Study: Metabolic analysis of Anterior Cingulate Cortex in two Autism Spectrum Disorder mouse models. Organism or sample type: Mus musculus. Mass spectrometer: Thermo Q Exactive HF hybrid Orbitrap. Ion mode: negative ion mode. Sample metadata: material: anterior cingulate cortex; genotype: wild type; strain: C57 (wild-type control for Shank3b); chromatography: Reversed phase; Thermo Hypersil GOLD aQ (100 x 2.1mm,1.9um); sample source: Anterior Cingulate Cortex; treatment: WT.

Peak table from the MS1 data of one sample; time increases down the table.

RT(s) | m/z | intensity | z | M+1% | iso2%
919 | 508.341 | 8.8e5 | 1 | 32 | -
919 | 281.825 | 5.6e5 | - | - | -
919 | 598.374 | 5.0e5 | - | - | -
919 | 654.309 | 3.2e5 | - | - | -
919 | 568.363 | 2.7e5 | - | - | -
919 | 249.187 | 2.7e5 | - | - | -
919 | 558.334 | 1.9e5 | - | - | -
919 | 459.138 | 1.7e5 | - | - | -
919 | 594.378 | 1.6e5 | - | - | -
919 | 145.596 | 1.6e5 | - | - | -
919 | 764.329 | 1.5e5 | - | - | -
919 | 642.377 | 1.5e5 | - | - | -
919 | 431.232 | 1.4e5 | - | - | -
919 | 853.508 | 1.3e5 | - | - | -
919 | 337.274 | 1.1e6 | 1 | 24 | -
919 | 281.609 | 6.2e5 | - | - | -
919 | 284.934 | 5.6e5 | - | - | -
919 | 284.715 | 5.1e5 | - | - | -
919 | 393.269 | 3.9e5 | - | - | -
919 | 570.498 | 3.3e5 | - | - | -
919 | 433.260 | 2.8e5 | - | - | -
919 | 437.199 | 2.6e5 | - | - | -
919 | 379.254 | 1.8e5 | - | - | -
919 | 328.237 | 1.6e5 | - | - | -
919 | 931.997 | 1.6e5 | - | - | -
919 | 235.980 | 1.6e5 | - | - | -
919 | 432.230 | 1.3e5 | - | - | -
919 | 197.887 | 9.7e4 | - | - | -
920 | 459.227 | 8.8e5 | - | - | -
920 | 909.655 | 8.2e5 | 1 | 73 | 23
920 | 677.505 | 7.9e5 | 1 | 49 | -
920 | 344.286 | 7.7e5 | - | - | -
920 | 460.226 | 7.3e5 | - | - | -
920 | 403.306 | 5.0e5 | - | - | -
920 | 461.224 | 4.5e5 | - | - | -
920 | 605.465 | 4.2e5 | 1 | 48 | -
920 | 890.467 | 4.1e5 | - | - | -
920 | 622.374 | 3.6e5 | - | - | -
920 | 387.297 | 2.8e5 | - | - | -
920 | 881.519 | 2.7e5 | - | - | -
